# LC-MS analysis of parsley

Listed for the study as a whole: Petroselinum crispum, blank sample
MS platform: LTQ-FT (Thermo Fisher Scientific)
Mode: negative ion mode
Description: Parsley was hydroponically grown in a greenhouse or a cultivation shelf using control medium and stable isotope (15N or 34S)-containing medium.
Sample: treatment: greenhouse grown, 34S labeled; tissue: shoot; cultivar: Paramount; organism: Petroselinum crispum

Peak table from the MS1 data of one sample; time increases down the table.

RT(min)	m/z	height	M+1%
21.12	405.0285	1.3e4	13
21.12	625.0269	1.3e4	-
21.12	627.9842	1.1e4	-
21.12	877.2062	1.1e4	30
21.12	383.0463	1.1e4	-
21.18	435.9574	2.3e4	-
21.18	628.9905	1.4e4	-
21.18	436.9645	1.3e4	-
21.47	295.1033	1.2e5	13
21.47	591.2131	1.8e4	25
22.07	330.1192	1.2e4	-
22.16	283.1034	1.6e4	12
23.19	253.0929	2.3e4	13
23.60	613.1392	5.2e4	24
23.60	611.1441	1.3e4	27
23.66	313.1140	1.1e4	14
23.81	421.1346	1.4e4	19
23.96	387.0942	2.6e4	-
24.03	361.1138	1.0e4	14
24.10	647.2030	1.4e4	27
24.45	451.1450	1.6e4	-
24.73	297.1191	1.1e4	-
24.78	265.0929	1.6e4	-
24.83	295.1034	1.0e4	16
24.89	325.1141	1.4e4	-
24.89	383.1193	1.0e4	16
25.05	661.1824	6.9e4	27
25.05	664.1177	1.3e4	30
25.20	481.1921	1.3e4	24
25.37	513.1455	1.6e4	23
25.43	369.1401	2.0e4	12
25.43	415.1459	1.9e4	-
25.43	341.1454	1.4e4	14
25.43	242.0670	1.1e4	-
25.51	485.1510	1.1e4	-
25.57	515.1616	1.4e4	-
25.64	645.1875	8.0e4	27
25.64	359.0981	5.1e4	-
25.64	389.1091	5.0e4	18
25.64	473.1322	4.3e4	-
